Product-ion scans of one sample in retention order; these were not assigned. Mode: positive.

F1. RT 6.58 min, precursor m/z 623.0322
623.0320/100%
558.0139/33%
541.0068/11%
540.0039/97%
477.9852/39%
475.9892/22%
457.9776/8%
455.9826/16%
415.9667/14%
413.9702/14%
393.9638/23%
353.9444/5%
351.9510/8%
331.9432/10%
291.9264/4%
289.9306/6%

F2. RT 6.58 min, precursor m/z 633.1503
633.1500/100%
431.0804/1%
374.0897/1%
371.0909/1%
361.0128/2%
360.0191/1%
359.0214/1%
358.0606/1%
357.0600/6%
356.0595/4%
355.0612/4%
300.0446/1%
299.0490/1%
286.9987/1%
285.9975/1%
284.9983/3%
237.0937/1%
227.0251/1%
225.0448/2%
225.0284/1%
223.0444/2%
194.9817/2%

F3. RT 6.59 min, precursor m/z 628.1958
625.0309/12%
429.0860/12%
373.0868/7%
372.0907/8%
371.0926/20%
360.0195/9%
359.0202/25%
357.0603/14%
356.0634/42%
355.0616/100%
341.0065/8%
300.0497/17%
299.0503/57%
285.9980/8%
284.9961/34%
281.0394/14%
266.9851/17%
225.0264/28%
224.0468/12%
223.0470/54%
149.0217/12%
73.0138/13%

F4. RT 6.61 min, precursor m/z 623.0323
623.0314/98%
558.0158/33%
541.0068/9%
540.0036/100%
477.9847/34%
475.9895/22%
457.9801/6%
455.9829/19%
415.9666/12%
413.9714/16%
395.9599/5%
393.9646/23%
373.9561/6%
353.9460/5%
351.9511/9%
331.9447/12%
329.9477/4%
291.9275/4%
290.9146/5%
289.9318/6%
125.9665/4%

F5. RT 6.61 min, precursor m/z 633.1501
633.1484/100%
631.4573/1%
373.0914/2%
371.0984/2%
361.0212/2%
360.0282/2%
359.0179/2%
358.0604/2%
357.0603/7%
356.0633/2%
355.0625/3%
301.0484/2%
300.0487/2%
299.0532/2%
286.9959/2%
284.9979/3%
236.1101/2%
226.0301/2%
225.0290/5%
224.0471/2%
223.0489/5%
194.9852/3%

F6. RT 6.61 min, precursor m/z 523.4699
523.4677/100%
520.3516/6%
207.1927/6%
151.1253/11%
145.0775/10%
137.1109/10%
125.1051/8%
123.0898/24%
117.0440/7%
111.0897/9%
109.0726/21%
97.0704/6%
95.0572/25%
85.0699/10%
81.0385/12%

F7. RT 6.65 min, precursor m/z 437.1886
437.1887/100%
435.2763/4%
435.2149/4%
229.1382/9%
183.1269/5%

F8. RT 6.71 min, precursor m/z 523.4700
523.4664/100%
521.2134/6%
283.2496/8%
225.2031/5%
151.1243/7%
137.1111/6%
125.1058/5%
123.0896/10%
111.0903/7%
109.0735/21%
96.0622/5%
95.0569/21%
85.0700/9%
83.0536/10%
81.0373/8%
71.0531/5%

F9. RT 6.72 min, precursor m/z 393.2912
393.2901/80%
391.2733/14%
391.1937/10%
311.1313/5%
177.0669/6%
167.0114/7%
149.0005/100%

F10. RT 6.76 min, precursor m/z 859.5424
859.5443/100%
857.5330/1%
857.2144/1%
741.4575/1%
740.4579/1%
739.4525/1%
697.4813/1%
617.3130/1%
523.4656/1%
495.2968/1%

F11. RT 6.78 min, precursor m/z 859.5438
859.5428/100%
857.1885/1%
739.4575/1%
697.4993/1%
523.4607/1%

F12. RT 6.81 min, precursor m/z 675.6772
535.4723/12%
373.2509/16%
369.2554/36%
356.2441/12%
355.2386/48%
339.3356/20%
338.3311/100%
321.3061/34%
303.2907/25%
299.2463/23%
285.2328/13%
211.1871/18%
151.1246/15%
145.0255/33%
135.0928/20%
127.0131/26%
123.0907/16%
109.0730/30%
109.0007/20%
97.0729/15%
95.0559/12%
84.9977/13%

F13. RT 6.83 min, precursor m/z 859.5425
859.5427/100%
857.2087/1%
739.4532/1%
697.4867/1%
194.9809/1%

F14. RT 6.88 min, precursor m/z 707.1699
707.1700/100%
705.4512/2%
704.4627/2%
538.4899/6%
537.4863/21%
523.4615/2%
510.4541/2%
509.4493/2%
431.0800/3%
361.0186/4%
360.0196/2%
359.0193/2%
357.0584/5%
356.0627/4%
355.0628/5%
301.0430/3%
299.2485/3%
299.0508/4%
225.0260/2%
223.0460/2%
194.9847/15%
123.0911/2%

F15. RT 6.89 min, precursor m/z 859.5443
859.5435/100%
857.1884/5%
856.2028/2%
740.4482/4%
739.4402/3%
415.1713/4%
311.1156/2%

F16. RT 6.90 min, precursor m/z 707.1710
707.1695/100%
538.4872/3%
537.4850/13%
372.0939/2%
361.0175/3%
360.0203/1%
358.0624/2%
357.0587/6%
356.0646/5%
355.0608/5%
301.0474/4%
300.0524/3%
299.2456/1%
299.0522/4%
286.9976/2%
285.9953/1%
284.9991/2%
225.0290/2%
224.0498/1%
223.0469/3%
194.9827/9%
73.0129/1%

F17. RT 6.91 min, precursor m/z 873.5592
873.5585/100%
198.9607/1%
194.9851/1%

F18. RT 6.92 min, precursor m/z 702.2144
509.4576/14%
429.0827/26%
372.0897/10%
371.0946/15%
361.0233/16%
360.0210/16%
359.0184/52%
357.0593/24%
356.0623/33%
355.0602/100%
341.0090/12%
300.0516/14%
299.0511/65%
297.0726/12%
285.9965/10%
284.9964/35%
281.0374/12%
225.0272/20%
223.0476/45%
194.9841/85%
149.0213/10%
73.0130/11%

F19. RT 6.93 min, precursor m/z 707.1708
707.1700/100%
538.4896/2%
537.4858/13%
432.0773/1%
431.0842/2%
361.0198/3%
360.0172/2%
359.0196/3%
357.0596/6%
356.0641/3%
355.0602/4%
301.0458/3%
299.2458/2%
299.0573/3%
286.9969/2%
284.9986/3%
225.0229/2%
224.0516/2%
223.0478/4%
194.9850/13%
167.0349/3%
149.0221/2%

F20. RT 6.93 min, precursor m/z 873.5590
873.5592/100%

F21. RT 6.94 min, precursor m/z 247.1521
165.0916/10%
154.0515/7%
148.0637/23%
125.0646/4%
124.0612/100%
120.0529/3%
83.0282/4%

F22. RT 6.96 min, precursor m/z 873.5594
873.5593/100%

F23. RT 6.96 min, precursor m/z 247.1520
165.0933/13%
154.0500/4%
148.0638/27%
125.0649/6%
124.0613/100%
120.0552/5%
107.0324/7%
83.0294/3%

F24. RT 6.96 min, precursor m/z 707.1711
707.1702/100%
704.4727/5%
703.4538/4%
663.4603/5%
646.4688/8%
551.3324/5%
538.4893/13%
537.4835/51%
523.4712/6%
510.4561/9%
509.4534/4%
359.0145/4%
357.0575/8%
356.0584/4%
313.2595/5%
299.2440/9%
299.0502/8%
194.9838/44%
123.0920/5%
109.0712/4%
97.0735/4%
95.0559/7%

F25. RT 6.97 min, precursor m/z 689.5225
687.4447/20%
686.4406/61%
387.2664/35%
373.2496/18%
370.2589/33%
369.2557/100%
355.2391/70%
299.2470/20%
285.2302/22%
225.2042/17%
211.1883/63%
207.1941/21%
194.9831/18%
145.0257/84%
137.1086/26%
127.0134/43%
123.0910/28%
111.0896/16%
109.0734/22%
109.0001/35%
95.0563/23%
84.9977/16%

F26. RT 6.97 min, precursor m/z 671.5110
669.6218/19%
668.6183/23%
551.5042/15%
370.2586/25%
369.2542/77%
356.2380/16%
355.2386/51%
327.2435/16%
312.2890/36%
311.2842/100%
299.2451/37%
286.2335/14%
285.2295/75%
284.2565/19%
283.2503/91%
225.2010/17%
211.1891/16%
183.0454/15%
127.0146/19%
123.0909/14%
109.0735/21%
109.0008/22%

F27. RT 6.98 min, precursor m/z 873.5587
873.5592/100%

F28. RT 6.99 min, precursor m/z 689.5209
687.4434/16%
686.4411/56%
387.2675/35%
373.2520/23%
370.2588/23%
369.2558/100%
355.2398/70%
299.2470/27%
285.2303/19%
225.2050/27%
212.1917/16%
211.1888/59%
145.0262/78%
137.1075/21%
127.0140/42%
123.0901/29%
111.0892/21%
109.0729/27%
109.0003/28%
97.0716/18%
95.0559/21%
84.9975/25%

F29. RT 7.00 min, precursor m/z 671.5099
669.6257/13%
668.6243/29%
370.2592/18%
369.2566/95%
355.2388/50%
327.2477/13%
313.2253/22%
312.2869/23%
311.2831/100%
299.2469/45%
285.2299/84%
284.2560/18%
283.2525/93%
211.1888/48%
207.1932/13%
183.0438/20%
137.1083/19%
127.0131/23%
109.0724/15%
108.9994/29%
95.0566/26%
85.0702/13%

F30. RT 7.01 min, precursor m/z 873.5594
873.5591/100%
711.5107/1%
369.2557/1%

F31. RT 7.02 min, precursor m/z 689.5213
687.4385/25%
686.4412/100%
523.4698/13%
387.2671/25%
373.2502/18%
370.2596/19%
369.2565/75%
356.2421/17%
355.2390/59%
299.2447/22%
225.2041/21%
211.1876/51%
194.9860/14%
145.0267/54%
137.1066/18%
127.0129/40%
123.0918/15%
111.0885/22%
109.0729/20%
109.0006/30%
95.0563/20%
84.9978/25%

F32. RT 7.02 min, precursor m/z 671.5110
669.6243/17%
669.3246/11%
668.6198/17%
573.4847/10%
370.2572/12%
369.2562/34%
355.2389/31%
327.2428/14%
313.2245/11%
312.2847/25%
311.2847/79%
299.2457/32%
286.2325/11%
285.2291/41%
284.2506/18%
283.2513/100%
211.1892/18%
127.0136/17%
109.0737/10%
109.0010/25%
97.0730/10%
95.0576/11%

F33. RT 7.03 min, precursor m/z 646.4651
646.4664/100%
643.5283/1%
546.4625/2%
545.4529/2%
536.3506/2%
535.3388/4%
534.3355/6%
524.4722/3%
523.4701/5%
453.3894/2%
404.2002/2%
194.9849/10%
137.1078/2%
120.9391/1%

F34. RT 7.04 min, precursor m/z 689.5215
687.4467/18%
686.4420/100%
387.2644/21%
373.2501/10%
370.2595/25%
369.2559/73%
355.2399/34%
299.2465/17%
285.2301/25%
225.2061/21%
211.1872/46%
194.9830/9%
151.1246/9%
145.0269/46%
137.1079/17%
127.0135/29%
123.0907/17%
111.0887/10%
109.0728/16%
108.9998/19%
95.0561/13%
84.9973/15%

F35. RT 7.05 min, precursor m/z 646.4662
646.4658/100%
644.4269/3%
546.4468/3%
545.4476/8%
535.3411/3%
534.3459/11%
523.4664/10%
311.2831/4%
194.9864/11%
120.9397/5%
109.0751/3%
95.0548/6%

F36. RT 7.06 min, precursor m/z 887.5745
887.5756/100%
739.4405/1%
717.4703/1%
523.4697/1%
194.9839/3%

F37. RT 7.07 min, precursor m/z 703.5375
510.4608/8%
509.4554/16%
388.2709/10%
387.2680/36%
370.2581/24%
369.2568/100%
299.2471/24%
225.2050/16%
207.1934/17%
194.9841/72%
151.1259/19%
145.0254/44%
137.1081/13%
127.0139/24%
123.0902/10%
111.0886/15%
109.0728/14%
109.0005/24%
97.0722/12%
96.9991/13%
95.0563/14%
84.9984/12%

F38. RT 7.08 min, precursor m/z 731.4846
731.4877/12%
687.4415/8%
559.4709/4%
539.4900/4%
538.4902/6%
537.4859/14%
195.9881/3%
194.9839/100%

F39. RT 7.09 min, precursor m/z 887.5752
887.5748/100%
194.9841/1%

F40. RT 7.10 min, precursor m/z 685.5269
685.5206/6%
510.4574/8%
500.1931/9%
395.1564/7%
370.2569/20%
369.2558/97%
327.2425/14%
311.2872/6%
300.2505/10%
299.2473/100%
243.2162/6%
225.2046/11%
207.1934/7%
151.1247/8%
137.1074/13%
127.0130/12%
123.0906/7%
111.0903/8%
109.0736/10%
109.0004/22%
95.0557/14%
81.0380/6%

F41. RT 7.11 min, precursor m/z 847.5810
523.4708/6%
443.2953/6%
425.2872/7%
407.2721/8%
387.2701/6%
383.2700/5%
370.2579/20%
369.2554/66%
327.2415/10%
300.2502/23%
299.2469/100%
297.2298/10%
243.2172/5%
225.2065/8%
201.0586/9%
183.0452/12%
145.0269/5%
137.1085/7%
127.0130/15%
123.0907/4%
111.0900/7%
109.0006/6%

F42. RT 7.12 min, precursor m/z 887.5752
887.5746/100%

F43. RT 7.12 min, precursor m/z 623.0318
623.0313/100%
558.0145/33%
541.0065/10%
540.0041/100%
477.9865/40%
475.9893/20%
457.9768/6%
455.9826/18%
415.9662/13%
413.9704/12%
395.9595/4%
393.9646/23%
373.9570/5%
353.9465/6%
351.9511/9%
331.9440/12%
290.9164/5%
289.9305/7%
287.9357/5%

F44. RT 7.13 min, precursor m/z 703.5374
388.2707/7%
387.2673/35%
370.2585/28%
369.2558/100%
299.2469/23%
243.2163/10%
225.2051/24%
207.1925/19%
194.9840/14%
151.1252/14%
145.0261/52%
137.1087/17%
127.0134/28%
125.1064/10%
123.0910/20%
111.0892/18%
109.0731/12%
109.0006/17%
97.0717/10%
96.9990/10%
95.0561/18%
84.9975/14%

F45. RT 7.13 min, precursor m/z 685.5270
510.4573/9%
500.2036/6%
370.2585/24%
369.2553/99%
327.2445/19%
300.2497/26%
299.2460/100%
297.2314/6%
225.2049/11%
207.1926/12%
201.0571/7%
183.0443/8%
151.1253/8%
137.1081/15%
127.0129/10%
123.0897/11%
111.0891/8%
109.0730/17%
109.0007/25%
97.0717/11%
95.0559/16%
81.0381/7%

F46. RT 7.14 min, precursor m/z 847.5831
523.4697/8%
443.2908/5%
425.2916/5%
407.2725/7%
387.2687/7%
370.2596/17%
369.2560/66%
327.2419/15%
300.2502/20%
299.2461/100%
297.2298/7%
225.2039/10%
207.1934/5%
201.0567/10%
183.0453/13%
151.1263/5%
145.0266/6%
137.1068/6%
127.0143/9%
111.0891/6%
109.0013/10%
95.0556/11%

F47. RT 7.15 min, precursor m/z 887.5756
887.5753/100%

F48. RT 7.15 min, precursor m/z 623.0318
623.0312/96%
558.0145/32%
541.0073/9%
540.0041/100%
477.9855/39%
475.9899/23%
457.9784/6%
455.9837/19%
415.9670/10%
413.9701/14%
393.9637/22%
373.9568/5%
353.9475/4%
351.9515/6%
331.9439/13%
289.9318/6%

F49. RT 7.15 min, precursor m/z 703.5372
387.2664/41%
370.2597/25%
369.2554/100%
299.2467/28%
243.2160/14%
225.2048/29%
207.1928/20%
194.9847/40%
151.1261/12%
145.0267/53%
137.1080/18%
127.0134/26%
125.1077/10%
123.0905/15%
111.0900/18%
109.0738/14%
109.0006/21%
97.0721/10%
96.9994/11%
95.0569/17%
84.9974/13%
83.0545/9%

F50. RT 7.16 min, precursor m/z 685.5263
511.4529/5%
510.4552/9%
387.2711/5%
370.2588/24%
369.2555/100%
327.2448/15%
300.2499/17%
299.2476/81%
297.2345/5%
225.2058/5%
207.1929/9%
201.0565/7%
183.0447/13%
137.1082/9%
127.0138/11%
123.0915/12%
111.0893/7%
109.0727/13%
109.0011/15%
96.9986/5%
95.0553/12%
81.0024/10%

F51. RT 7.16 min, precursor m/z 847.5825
845.6075/5%
523.4706/7%
443.2967/5%
407.2758/7%
387.2652/10%
370.2598/26%
369.2561/76%
313.2653/5%
300.2493/26%
299.2465/100%
297.2296/10%
225.2035/9%
207.1939/8%
201.0597/8%
183.0449/14%
171.0446/6%
137.1066/7%
127.0131/18%
111.0907/7%
109.0010/14%
96.9996/5%
95.0560/8%

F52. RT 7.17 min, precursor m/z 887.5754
887.5748/100%
194.9858/1%

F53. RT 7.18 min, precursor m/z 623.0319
623.0315/95%
558.0148/33%
541.0065/8%
540.0042/100%
478.9846/5%
477.9854/36%
475.9898/21%
457.9755/6%
455.9835/19%
415.9667/12%
413.9708/15%
395.9586/6%
393.9635/21%
353.9469/5%
351.9520/9%
331.9439/10%
289.9310/6%

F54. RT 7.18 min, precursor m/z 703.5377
388.2718/8%
387.2677/26%
370.2589/20%
369.2553/100%
300.2512/7%
299.2469/18%
243.2172/11%
225.2057/26%
207.1937/20%
194.9843/29%
151.1261/11%
145.0261/42%
137.1083/17%
127.0138/25%
125.1071/7%
123.0905/11%
111.0896/10%
109.0734/15%
109.0003/17%
97.0711/6%
95.0561/14%
84.9972/16%

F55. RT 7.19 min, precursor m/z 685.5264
685.5200/9%
510.4593/9%
370.2586/18%
369.2549/99%
327.2429/11%
311.2852/9%
300.2508/20%
299.2467/100%
243.2166/7%
225.2073/9%
207.1923/10%
201.0585/9%
183.0466/10%
151.1255/8%
137.1092/8%
127.0125/15%
123.0903/10%
111.0896/10%
109.0731/11%
109.0010/20%
95.0563/17%
85.0699/8%

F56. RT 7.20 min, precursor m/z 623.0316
623.0319/86%
558.0148/33%
541.0082/12%
540.0037/100%
477.9853/38%
475.9898/22%
457.9801/7%
455.9829/20%
415.9673/15%
413.9704/16%
395.9597/4%
393.9634/24%
353.9478/5%
352.9377/4%
351.9521/9%
331.9435/13%
291.9277/4%
290.9150/5%
289.9304/6%
287.9350/4%
269.9239/5%
125.9655/5%

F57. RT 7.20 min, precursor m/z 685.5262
683.3828/10%
523.4694/9%
510.4563/14%
387.2635/7%
370.2613/25%
369.2553/93%
327.2438/14%
311.2860/7%
300.2487/18%
299.2472/100%
297.2667/8%
207.1951/10%
151.1255/8%
137.1074/17%
127.0142/15%
125.1058/11%
123.0903/15%
109.0725/15%
109.0015/18%
95.0565/12%
85.0684/8%
81.0383/12%

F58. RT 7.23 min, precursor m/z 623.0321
623.0315/93%
558.0149/29%
541.0045/12%
540.0037/100%
477.9850/38%
475.9899/24%
457.9776/7%
455.9832/20%
415.9671/15%
413.9704/14%
393.9637/23%
373.9566/4%
353.9474/5%
351.9518/10%
333.9403/4%
331.9431/11%
291.9280/4%
290.9154/4%
289.9315/6%
269.9243/5%

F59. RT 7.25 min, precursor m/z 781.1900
781.1898/100%
431.0805/4%
373.0930/3%
372.0951/3%
361.0191/5%
360.0212/6%
359.0206/7%
358.0612/4%
357.0599/12%
356.0649/10%
355.0612/14%
301.0473/7%
300.0504/4%
299.0497/10%
286.9927/4%
285.9976/3%
284.9972/5%
225.0459/3%
225.0263/4%
223.0470/6%
167.0330/2%
149.0228/2%

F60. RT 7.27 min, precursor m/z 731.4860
731.4825/13%
687.4388/13%
686.4499/3%
559.4713/6%
538.4879/6%
537.4904/15%
195.9854/4%
194.9842/100%

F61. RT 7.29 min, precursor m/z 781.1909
781.1910/100%
431.0829/6%
429.0887/3%
373.0894/4%
372.0948/4%
371.0901/2%
361.0181/5%
360.0202/2%
359.0190/7%
358.0594/3%
357.0578/11%
356.0613/10%
355.0624/14%
341.0135/2%
301.0468/5%
300.0534/6%
299.0533/8%
286.9961/3%
284.9989/4%
281.0422/2%
224.0490/3%
223.0482/6%

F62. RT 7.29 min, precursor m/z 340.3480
340.3482/100%
338.2731/6%
256.2481/11%
229.1042/5%
158.1310/5%
114.0628/5%
109.0722/6%
102.0611/5%
88.0472/7%
83.0541/5%

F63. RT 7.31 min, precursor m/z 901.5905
901.5908/100%
753.4752/1%
739.4429/1%
731.4822/2%
198.9562/1%
194.9844/3%

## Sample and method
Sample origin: Micrococcus sp.
Acquired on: impact HD
Study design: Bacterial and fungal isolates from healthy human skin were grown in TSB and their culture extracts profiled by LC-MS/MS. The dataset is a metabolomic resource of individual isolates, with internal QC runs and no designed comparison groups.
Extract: SPE HLB, 100% MeOH elution
Medium: TSB
Setting: human skin isolate
Material: culture extract of skin isolate
Data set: Human Skin Microbiome Isolates
MassIVE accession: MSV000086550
